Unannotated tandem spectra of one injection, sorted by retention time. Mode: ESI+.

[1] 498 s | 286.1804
[69.072,4]
[129.042,4]
[133.048,4]
[146.062,27]
[147.066,15]
[158.965,8]
[174.057,6]
[175.062,100]
[176.065,26]
[186.056,85]
[188.070,52]
[189.076,11]
[200.070,4]
[202.085,6]
[215.128,5]
[228.075,4]
[242.248,5]
[286.181,36]

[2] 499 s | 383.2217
[91.060,10]
[95.086,11]
[99.094,9]
[104.993,8]
[143.020,8]
[143.047,9]
[157.088,9]
[191.179,9]
[267.278,9]
[277.183,9]
[322.308,20]
[323.323,9]
[324.332,22]
[325.332,9]
[328.236,9]
[371.225,10]
[381.298,42]
[383.224,100]

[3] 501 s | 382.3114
[69.072,7]
[81.074,9]
[97.064,8]
[111.120,9]
[142.936,6]
[157.085,7]
[159.069,12]
[169.084,7]
[172.075,17]
[214.127,7]
[256.162,7]
[284.199,7]
[286.116,7]
[312.224,7]
[324.324,9]
[347.185,7]
[380.298,20]
[382.312,100]

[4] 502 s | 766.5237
[95.085,15]
[97.101,17]
[123.120,14]
[195.002,53]
[255.160,21]
[283.189,26]
[339.254,27]
[367.285,42]
[368.287,22]
[423.347,29]
[466.405,31]
[467.414,16]
[495.405,100]
[496.408,39]
[511.399,27]
[577.520,46]
[578.524,18]
[618.407,16]

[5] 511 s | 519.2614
[81.071,7]
[103.946,6]
[125.106,7]
[133.087,10]
[140.068,5]
[159.067,12]
[174.022,6]
[214.007,5]
[261.033,8]
[261.142,5]
[265.253,10]
[325.134,7]
[337.141,6]
[363.166,5]
[437.155,7]
[517.344,8]
[517.437,6]
[519.260,100]

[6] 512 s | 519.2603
[135.006,5]
[149.020,9]
[158.965,5]
[163.906,4]
[164.077,8]
[175.098,5]
[178.037,5]
[203.061,4]
[213.156,5]
[251.187,5]
[307.114,7]
[338.041,5]
[341.101,5]
[363.177,12]
[383.119,5]
[387.123,5]
[401.220,5]
[519.262,100]

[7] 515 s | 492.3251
[95.086,10]
[104.993,8]
[135.003,10]
[141.088,8]
[157.083,8]
[161.058,8]
[199.094,9]
[251.046,52]
[265.059,9]
[307.111,66]
[308.109,16]
[363.175,100]
[364.177,29]
[377.188,16]
[419.234,35]
[420.233,8]
[421.244,11]
[441.222,24]

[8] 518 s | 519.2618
[85.065,4]
[89.060,4]
[98.061,4]
[135.004,4]
[174.993,4]
[203.065,3]
[203.108,3]
[226.136,3]
[295.182,4]
[307.109,4]
[317.108,4]
[349.312,3]
[363.174,9]
[411.194,4]
[505.499,4]
[511.249,3]
[517.374,5]
[519.261,100]

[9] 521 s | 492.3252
[147.118,9]
[213.147,7]
[219.101,9]
[251.049,40]
[254.042,8]
[261.114,7]
[271.244,8]
[307.112,48]
[308.115,13]
[309.114,12]
[321.127,15]
[363.171,100]
[364.182,19]
[419.239,40]
[420.237,23]
[433.378,7]
[447.119,7]
[452.204,7]

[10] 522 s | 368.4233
[60.082,2]
[84.962,2]
[98.976,2]
[115.037,2]
[122.033,2]
[124.087,2]
[124.936,2]
[166.976,2]
[211.067,2]
[231.013,2]
[261.254,2]
[268.263,5]
[313.209,3]
[324.326,30]
[325.328,9]
[365.114,3]
[366.108,4]
[368.425,100]

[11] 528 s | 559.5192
[135.003,13]
[161.096,5]
[182.894,4]
[184.883,6]
[199.183,4]
[204.936,4]
[217.018,4]
[277.143,4]
[279.078,5]
[284.257,4]
[287.094,4]
[301.203,7]
[310.314,7]
[325.324,4]
[352.139,4]
[425.290,7]
[519.263,6]
[559.517,100]

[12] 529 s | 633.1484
[73.048,6]
[199.167,6]
[223.061,15]
[224.062,9]
[267.999,15]
[281.051,10]
[282.056,17]
[283.054,6]
[285.007,6]
[297.081,5]
[301.071,6]
[341.015,6]
[343.018,9]
[355.070,14]
[356.074,14]
[357.070,18]
[359.073,5]
[633.149,100]

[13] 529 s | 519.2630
[82.039,8]
[115.086,7]
[150.044,5]
[158.087,5]
[185.015,4]
[221.117,5]
[251.052,5]
[297.057,5]
[311.286,7]
[363.176,8]
[375.893,5]
[436.990,4]
[455.275,4]
[491.310,6]
[516.385,6]
[517.319,7]
[517.376,7]
[519.261,100]

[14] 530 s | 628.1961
[149.050,15]
[207.030,19]
[223.062,37]
[224.063,14]
[225.040,18]
[266.998,24]
[281.048,39]
[285.011,17]
[299.060,13]
[341.019,42]
[355.071,100]
[356.071,32]
[357.070,16]
[359.025,13]
[371.107,19]
[429.087,13]
[525.900,14]
[526.898,16]

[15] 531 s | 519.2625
[89.061,5]
[107.050,6]
[123.046,5]
[135.004,4]
[135.116,4]
[162.113,4]
[176.070,4]
[257.251,4]
[297.244,4]
[307.106,4]
[336.811,4]
[363.169,7]
[365.171,4]
[395.012,4]
[438.123,4]
[453.322,4]
[517.223,6]
[519.263,100]

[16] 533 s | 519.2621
[85.102,2]
[129.057,2]
[182.889,2]
[209.082,2]
[215.130,3]
[239.128,2]
[241.068,2]
[291.090,2]
[307.102,4]
[312.299,2]
[329.212,2]
[361.196,2]
[363.185,4]
[421.245,2]
[432.830,2]
[487.841,2]
[517.371,3]
[519.261,100]

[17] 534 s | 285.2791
[69.072,5]
[133.051,8]
[143.082,6]
[144.071,5]
[146.062,15]
[147.070,13]
[162.053,6]
[175.063,100]
[176.068,11]
[185.080,7]
[186.054,59]
[187.060,5]
[188.070,13]
[189.076,11]
[199.067,5]
[201.075,6]
[202.089,6]
[282.304,7]

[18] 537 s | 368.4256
[60.083,3]
[79.024,4]
[86.098,3]
[101.061,3]
[131.086,2]
[143.115,2]
[157.084,7]
[231.174,2]
[240.985,3]
[268.265,6]
[297.263,2]
[302.046,2]
[309.136,2]
[323.134,4]
[324.325,28]
[325.332,8]
[365.154,2]
[368.426,100]

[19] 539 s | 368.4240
[60.048,3]
[124.089,2]
[155.071,3]
[159.114,2]
[203.050,4]
[205.081,2]
[228.151,2]
[251.147,3]
[265.095,2]
[268.264,10]
[268.998,2]
[283.120,2]
[317.176,2]
[324.328,23]
[325.327,15]
[326.350,3]
[331.106,3]
[368.425,100]

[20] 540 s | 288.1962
[109.101,7]
[146.059,27]
[147.070,6]
[162.050,6]
[175.062,91]
[176.068,18]
[184.073,9]
[186.055,70]
[187.059,6]
[188.071,51]
[189.077,13]
[201.080,7]
[202.088,11]
[203.092,5]
[214.090,5]
[228.104,6]
[286.181,33]
[288.195,100]

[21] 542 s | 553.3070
[135.005,3]
[200.866,3]
[227.083,3]
[267.003,3]
[281.051,5]
[298.348,3]
[300.843,3]
[377.194,3]
[378.188,3]
[413.265,7]
[414.268,3]
[443.862,3]
[495.301,5]
[512.299,2]
[550.444,3]
[550.630,82]
[551.632,23]
[553.306,100]

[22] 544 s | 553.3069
[80.061,5]
[185.075,3]
[207.030,4]
[217.106,4]
[219.176,7]
[235.061,4]
[263.889,5]
[266.999,7]
[298.349,10]
[299.345,5]
[311.293,6]
[387.135,4]
[413.265,5]
[427.856,5]
[534.279,3]
[550.628,100]
[551.632,67]
[553.306,24]

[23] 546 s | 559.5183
[81.071,4]
[157.083,4]
[203.054,4]
[231.850,4]
[282.281,24]
[282.304,7]
[291.106,4]
[299.306,5]
[312.297,6]
[316.930,6]
[355.065,5]
[384.804,7]
[413.268,7]
[503.437,7]
[519.267,16]
[555.330,5]
[557.112,5]
[559.517,100]

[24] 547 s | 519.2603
[67.055,5]
[135.006,4]
[157.085,4]
[171.065,5]
[179.113,6]
[184.893,10]
[200.973,5]
[237.110,5]
[244.037,5]
[257.198,5]
[322.321,4]
[351.140,5]
[363.181,7]
[403.078,5]
[418.168,4]
[458.377,5]
[481.283,12]
[519.261,100]

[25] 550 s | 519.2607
[125.096,4]
[146.029,4]
[158.111,4]
[169.124,5]
[184.888,8]
[191.144,4]
[209.113,8]
[210.114,4]
[223.097,3]
[269.098,4]
[313.269,6]
[374.054,3]
[381.299,3]
[393.227,4]
[447.092,4]
[481.273,5]
[517.373,5]
[519.261,100]

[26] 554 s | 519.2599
[136.966,4]
[139.044,7]
[149.026,4]
[160.035,4]
[161.130,4]
[165.989,4]
[173.095,4]
[184.890,4]
[185.041,4]
[235.759,4]
[250.182,4]
[305.134,4]
[307.111,4]
[461.274,4]
[468.085,4]
[478.081,4]
[517.363,8]
[519.259,100]

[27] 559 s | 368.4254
[101.060,3]
[115.071,2]
[129.092,2]
[135.116,2]
[184.889,4]
[185.044,5]
[225.150,2]
[232.060,2]
[258.146,2]
[268.264,8]
[277.096,2]
[277.185,2]
[312.127,2]
[324.032,2]
[324.326,39]
[325.328,7]
[365.105,5]
[368.426,100]

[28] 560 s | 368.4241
[71.085,2]
[104.995,4]
[134.999,3]
[157.084,4]
[159.118,2]
[163.082,4]
[164.996,2]
[167.014,3]
[184.886,2]
[193.091,2]
[195.976,2]
[203.054,3]
[250.095,2]
[268.263,8]
[324.326,41]
[325.328,17]
[328.230,2]
[368.425,100]

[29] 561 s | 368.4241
[85.104,3]
[90.975,2]
[93.076,3]
[109.103,2]
[127.077,3]
[137.059,2]
[149.134,3]
[150.009,3]
[184.889,7]
[196.175,3]
[203.051,6]
[240.223,2]
[253.166,2]
[293.159,3]
[324.327,43]
[325.330,19]
[365.112,3]
[368.424,100]

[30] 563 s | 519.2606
[112.076,4]
[157.103,4]
[184.889,8]
[200.859,6]
[221.080,4]
[252.153,4]
[286.185,4]
[300.120,5]
[323.153,5]
[326.826,4]
[379.258,6]
[381.186,4]
[382.065,4]
[435.316,4]
[437.240,4]
[504.248,4]
[515.403,4]
[519.263,100]

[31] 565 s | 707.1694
[73.048,10]
[149.046,10]
[207.034,16]
[223.064,23]
[225.044,11]
[225.063,10]
[281.050,17]
[282.053,12]
[283.051,12]
[285.014,12]
[299.061,15]
[341.020,11]
[343.018,22]
[355.068,15]
[356.067,38]
[357.069,32]
[372.103,13]
[707.167,100]

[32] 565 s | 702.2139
[73.048,22]
[149.043,18]
[207.032,23]
[223.064,78]
[225.041,15]
[266.998,38]
[281.050,50]
[282.052,24]
[285.010,16]
[297.083,21]
[341.019,51]
[342.018,24]
[355.070,100]
[356.072,47]
[357.068,22]
[359.030,19]
[371.104,27]
[429.088,19]

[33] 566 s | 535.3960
[88.043,7]
[223.129,15]
[235.096,6]
[252.882,6]
[260.158,6]
[281.294,31]
[282.280,100]
[283.282,24]
[284.995,6]
[299.307,26]
[363.175,19]
[419.238,9]
[441.215,8]
[442.216,8]
[476.376,7]
[497.280,33]
[498.281,14]
[535.396,33]

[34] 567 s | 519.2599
[67.059,4]
[121.101,3]
[148.003,4]
[162.062,3]
[184.887,3]
[204.049,3]
[209.079,3]
[216.108,3]
[244.852,4]
[282.281,4]
[298.350,4]
[337.213,4]
[365.102,5]
[385.189,4]
[440.211,3]
[515.405,4]
[517.379,3]
[519.261,100]

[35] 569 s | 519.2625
[81.070,3]
[95.087,3]
[111.118,3]
[149.086,2]
[161.130,2]
[184.888,4]
[200.866,2]
[235.001,2]
[238.119,3]
[252.048,4]
[270.317,4]
[363.175,4]
[406.141,2]
[475.345,3]
[515.411,4]
[516.419,4]
[516.779,3]
[519.262,100]

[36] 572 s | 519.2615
[87.043,3]
[113.137,5]
[121.104,4]
[129.051,3]
[133.094,4]
[214.993,3]
[217.109,3]
[238.182,3]
[270.311,5]
[307.119,4]
[330.221,5]
[335.019,3]
[357.155,3]
[364.170,3]
[516.378,3]
[517.330,4]
[517.382,3]
[519.259,100]

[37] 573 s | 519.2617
[81.074,4]
[112.898,2]
[135.004,4]
[159.060,2]
[184.115,2]
[199.128,3]
[251.043,3]
[267.093,3]
[275.121,2]
[298.348,3]
[363.170,3]
[365.160,2]
[373.148,2]
[385.148,3]
[463.305,3]
[515.401,3]
[517.373,5]
[519.263,100]

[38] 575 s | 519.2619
[120.086,3]
[123.116,2]
[133.103,3]
[135.008,2]
[147.069,2]
[150.966,2]
[184.885,3]
[229.974,2]
[240.270,2]
[258.825,2]
[298.346,3]
[308.118,2]
[339.008,2]
[363.168,2]
[365.101,2]
[398.896,2]
[515.392,3]
[519.262,100]

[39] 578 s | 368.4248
[60.086,6]
[82.947,2]
[106.085,2]
[107.089,3]
[107.970,2]
[126.096,2]
[157.092,3]
[255.092,2]
[268.264,4]
[269.305,2]
[282.135,2]
[283.262,3]
[285.842,2]
[315.127,2]
[324.327,43]
[325.330,16]
[336.182,2]
[368.426,100]

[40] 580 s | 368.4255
[71.089,4]
[98.918,2]
[107.054,2]
[107.085,2]
[110.072,2]
[123.116,2]
[133.103,2]
[135.003,2]
[161.989,2]
[190.006,2]
[238.258,2]
[268.260,2]
[283.264,2]
[324.325,34]
[325.328,8]
[326.337,3]
[365.135,3]
[368.425,100]

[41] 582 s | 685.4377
[95.084,9]
[135.006,6]
[215.127,14]
[341.012,8]
[369.295,8]
[373.275,6]
[456.017,6]
[496.270,22]
[497.273,11]
[519.258,11]
[520.264,6]
[549.494,6]
[552.327,18]
[553.326,12]
[664.451,11]
[665.460,6]
[681.497,6]
[685.436,100]

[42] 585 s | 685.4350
[139.044,4]
[148.059,4]
[179.183,3]
[200.864,6]
[215.132,3]
[215.181,3]
[269.247,4]
[309.046,3]
[385.232,3]
[436.229,4]
[440.204,7]
[519.261,5]
[549.486,4]
[552.331,7]
[664.460,4]
[670.482,4]
[683.441,4]
[685.438,100]

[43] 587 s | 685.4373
[98.925,3]
[125.092,3]
[133.085,4]
[139.073,6]
[184.891,4]
[227.196,3]
[296.899,4]
[298.975,3]
[308.969,3]
[366.342,3]
[441.217,3]
[478.319,3]
[497.259,3]
[519.262,5]
[552.334,4]
[641.528,3]
[682.464,3]
[685.437,100]

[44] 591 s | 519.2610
[122.983,1]
[161.020,1]
[166.100,1]
[177.112,1]
[184.888,1]
[191.031,1]
[206.092,1]
[211.103,1]
[292.231,1]
[299.130,1]
[319.192,1]
[342.134,1]
[371.164,1]
[504.230,1]
[515.397,1]
[516.447,2]
[517.377,4]
[519.261,100]

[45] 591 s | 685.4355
[81.069,4]
[89.060,3]
[102.067,3]
[126.147,4]
[185.076,5]
[356.086,3]
[357.152,5]
[441.213,3]
[496.270,5]
[497.281,3]
[513.353,4]
[519.265,6]
[535.237,4]
[603.456,4]
[665.436,3]
[681.547,5]
[682.109,4]
[685.437,100]

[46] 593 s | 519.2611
[90.068,1]
[104.993,2]
[135.003,1]
[161.102,1]
[193.081,1]
[217.127,1]
[262.864,1]
[323.161,1]
[364.179,1]
[367.150,2]
[371.169,1]
[391.199,1]
[457.309,1]
[506.196,1]
[515.393,1]
[517.365,2]
[517.428,1]
[519.261,100]

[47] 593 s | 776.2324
[73.048,15]
[147.065,17]
[223.063,34]
[266.999,26]
[281.050,48]
[282.052,14]
[283.049,14]
[285.009,16]
[299.059,19]
[341.018,41]
[342.017,22]
[355.069,100]
[356.070,44]
[357.068,25]
[359.028,12]
[371.100,29]
[429.087,24]
[431.090,11]

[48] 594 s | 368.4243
[60.085,2]
[71.089,2]
[105.072,1]
[124.094,2]
[135.002,1]
[158.967,1]
[162.050,2]
[162.995,1]
[165.161,2]
[187.096,1]
[203.054,2]
[216.924,2]
[283.263,2]
[323.671,1]
[324.326,29]
[325.329,5]
[365.115,2]
[368.424,100]

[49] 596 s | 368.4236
[61.085,1]
[71.088,2]
[109.075,1]
[109.102,1]
[112.078,1]
[123.040,1]
[134.999,2]
[139.082,1]
[158.094,1]
[173.130,1]
[187.089,1]
[195.974,1]
[268.265,3]
[324.325,29]
[325.327,9]
[365.103,1]
[366.411,1]
[368.423,100]

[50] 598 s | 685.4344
[159.104,3]
[190.944,3]
[195.101,4]
[200.865,3]
[311.296,7]
[383.247,3]
[439.198,3]
[440.212,4]
[457.299,3]
[496.268,6]
[497.281,3]
[498.280,3]
[519.260,8]
[552.335,7]
[602.418,3]
[610.439,3]
[683.479,3]
[685.435,100]

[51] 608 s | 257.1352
[107.976,4]
[130.069,5]
[131.059,6]
[133.050,5]
[146.059,15]
[147.066,27]
[148.073,5]
[150.077,6]
[159.076,8]
[173.084,6]
[174.870,5]
[175.063,100]
[176.070,7]
[186.055,10]
[188.069,23]
[202.091,8]
[214.113,4]
[216.110,5]

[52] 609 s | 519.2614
[121.058,1]
[124.090,1]
[133.086,2]
[148.928,1]
[156.953,1]
[179.120,1]
[195.100,1]
[201.127,1]
[232.982,2]
[298.342,1]
[381.161,1]
[453.201,1]
[455.204,1]
[505.226,1]
[515.394,2]
[517.367,4]
[517.468,1]
[519.259,100]

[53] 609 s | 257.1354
[131.059,5]
[146.059,14]
[147.069,36]
[170.098,5]
[171.095,5]
[175.063,100]
[176.065,9]
[186.053,6]
[187.122,6]
[188.072,19]
[189.076,8]
[200.139,6]
[202.082,5]
[217.125,5]
[229.127,6]
[232.096,6]
[232.183,5]
[253.265,10]

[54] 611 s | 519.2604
[95.086,1]
[107.976,2]
[123.093,1]
[129.049,2]
[148.966,2]
[156.117,2]
[209.020,1]
[233.057,1]
[251.133,2]
[437.238,2]
[479.001,2]
[515.393,3]
[516.392,2]
[516.440,2]
[517.222,2]
[517.375,3]
[517.435,1]
[519.261,100]

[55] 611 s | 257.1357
[125.946,9]
[131.060,6]
[133.103,6]
[146.061,13]
[147.067,14]
[156.084,6]
[167.097,10]
[174.117,5]
[175.063,100]
[186.058,6]
[187.055,5]
[188.070,12]
[189.078,11]
[189.102,5]
[198.067,5]
[198.104,5]
[212.108,6]
[219.123,7]

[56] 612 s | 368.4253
[60.086,1]
[71.087,1]
[101.060,2]
[109.101,1]
[123.042,1]
[135.003,1]
[195.098,1]
[200.045,1]
[237.113,2]
[305.164,1]
[310.346,1]
[323.167,1]
[324.325,23]
[325.328,7]
[365.137,2]
[365.169,1]
[366.140,1]
[368.425,100]

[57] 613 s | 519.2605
[89.061,3]
[123.042,2]
[129.126,2]
[193.083,2]
[197.078,3]
[243.152,2]
[251.141,2]
[271.197,2]
[307.117,2]
[325.125,2]
[360.185,2]
[361.315,2]
[515.383,4]
[516.395,3]
[516.444,3]
[517.370,9]
[517.435,4]
[519.261,100]

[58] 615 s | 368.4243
[87.978,1]
[97.102,1]
[98.987,2]
[99.120,1]
[125.058,1]
[135.002,3]
[138.102,1]
[157.089,2]
[171.157,1]
[177.115,1]
[195.100,1]
[240.137,1]
[258.120,1]
[277.153,1]
[313.195,1]
[324.326,25]
[325.329,4]
[368.425,100]

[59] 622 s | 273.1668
[91.054,6]
[100.077,8]
[157.087,6]
[159.069,11]
[163.107,6]
[164.141,6]
[165.077,6]
[172.086,10]
[175.061,8]
[189.105,11]
[192.097,7]
[202.082,6]
[203.088,6]
[212.073,6]
[230.140,10]
[246.112,8]
[271.154,12]
[273.167,100]

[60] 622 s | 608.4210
[221.084,4]
[312.923,2]
[356.933,2]
[423.865,3]
[523.906,2]
[525.896,17]
[526.903,6]
[527.893,2]
[543.910,5]
[544.918,2]
[545.910,2]
[561.917,5]
[578.368,2]
[605.407,6]
[605.864,2]
[606.384,2]
[606.433,3]
[608.421,100]

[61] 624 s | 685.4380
[89.061,11]
[111.042,5]
[191.028,5]
[192.069,5]
[200.236,5]
[214.102,5]
[223.066,8]
[309.281,5]
[321.143,5]
[323.928,6]
[353.205,5]
[371.102,5]
[552.329,8]
[665.459,5]
[681.571,9]
[683.360,5]
[683.449,7]
[685.442,100]

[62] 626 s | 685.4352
[142.167,5]
[148.005,4]
[156.971,7]
[161.018,6]
[166.120,7]
[188.105,5]
[215.054,5]
[256.078,4]
[291.155,5]
[341.020,5]
[371.122,5]
[440.203,7]
[457.323,5]
[495.264,6]
[519.260,10]
[569.961,5]
[605.020,6]
[685.437,100]

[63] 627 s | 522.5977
[96.924,1]
[135.006,2]
[186.220,1]
[189.048,2]
[227.205,1]
[235.110,1]
[270.315,2]
[271.318,1]
[299.345,3]
[319.219,1]
[324.163,1]
[378.215,1]
[519.259,56]
[519.334,3]
[520.265,18]
[520.366,1]
[520.596,2]
[522.596,100]

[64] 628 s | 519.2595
[105.071,2]
[109.102,2]
[146.103,2]
[159.064,2]
[161.123,2]
[255.120,3]
[269.043,3]
[270.314,3]
[298.346,9]
[405.188,2]
[515.388,5]
[516.374,3]
[516.404,2]
[517.223,6]
[517.299,4]
[517.332,6]
[517.366,10]
[519.259,100]

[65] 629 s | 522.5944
[107.967,1]
[123.043,1]
[135.001,2]
[227.200,1]
[229.141,1]
[251.124,1]
[270.313,3]
[271.316,1]
[298.344,2]
[299.354,2]
[335.191,1]
[377.236,1]
[467.270,1]
[515.161,1]
[519.258,25]
[519.383,1]
[520.265,8]
[522.596,100]

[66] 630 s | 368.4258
[60.084,2]
[71.085,1]
[85.102,1]
[86.097,1]
[110.102,1]
[135.003,2]
[163.119,1]
[171.097,1]
[174.011,1]
[185.079,1]
[267.264,1]
[305.289,1]
[324.326,23]
[325.329,10]
[326.337,3]
[365.128,1]
[365.214,1]
[368.425,100]

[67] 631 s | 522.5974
[89.060,1]
[113.132,1]
[131.008,1]
[133.084,1]
[135.004,1]
[227.199,1]
[268.302,1]
[270.317,1]
[271.320,1]
[298.348,2]
[299.351,1]
[333.175,1]
[516.797,1]
[519.260,28]
[519.337,1]
[520.262,7]
[520.579,1]
[522.597,100]

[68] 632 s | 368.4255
[71.087,3]
[85.102,3]
[90.980,1]
[93.070,1]
[95.088,1]
[116.141,1]
[135.006,1]
[142.943,1]
[147.049,1]
[153.091,1]
[175.002,1]
[324.327,16]
[325.160,1]
[325.328,6]
[326.326,1]
[366.379,1]
[366.406,2]
[368.425,100]

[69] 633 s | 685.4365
[101.071,4]
[117.091,5]
[179.026,3]
[247.129,4]
[301.066,4]
[389.261,3]
[429.097,4]
[457.257,4]
[509.308,3]
[519.259,4]
[533.348,3]
[537.275,3]
[608.393,4]
[621.436,3]
[622.437,3]
[656.933,3]
[683.428,4]
[685.438,100]

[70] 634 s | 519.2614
[111.004,2]
[133.085,3]
[177.089,2]
[178.155,2]
[270.318,11]
[271.318,2]
[298.348,4]
[345.187,3]
[387.254,2]
[407.134,3]
[504.220,2]
[515.393,7]
[515.566,3]
[516.396,7]
[517.219,4]
[517.297,3]
[517.372,10]
[519.262,100]

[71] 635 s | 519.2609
[109.101,2]
[135.001,5]
[215.124,2]
[270.314,8]
[271.314,4]
[273.096,2]
[296.087,2]
[298.352,4]
[301.092,2]
[447.294,2]
[515.394,6]
[516.352,3]
[516.399,4]
[516.470,3]
[517.222,6]
[517.345,2]
[517.372,7]
[519.263,100]

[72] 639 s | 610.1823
[73.048,25]
[147.066,45]
[149.044,13]
[221.083,52]
[222.085,10]
[239.092,15]
[266.998,22]
[267.999,9]
[281.050,31]
[282.052,13]
[285.010,17]
[355.069,100]
[356.070,23]
[357.067,19]
[400.983,15]
[401.985,10]
[525.897,18]
[526.896,13]

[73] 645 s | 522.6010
[89.060,2]
[101.074,2]
[133.087,3]
[147.066,1]
[165.128,2]
[227.206,2]
[240.049,2]
[270.324,2]
[271.160,1]
[271.325,3]
[296.341,2]
[311.301,1]
[405.846,1]
[421.837,1]
[519.265,39]
[520.265,14]
[521.065,2]
[522.601,100]

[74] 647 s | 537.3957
[149.060,4]
[171.117,5]
[281.304,5]
[282.282,9]
[327.157,5]
[349.131,7]
[369.208,7]
[370.387,5]
[473.344,4]
[533.832,9]
[537.398,100]

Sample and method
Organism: Pseudomonas aeruginosa
Mass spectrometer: maXis
Method: Bruker maXis LC-MS/MS
Strain: PA14
Project: MIMB Feature Based Molecular Networking for Metabolite Annotation Sample Data
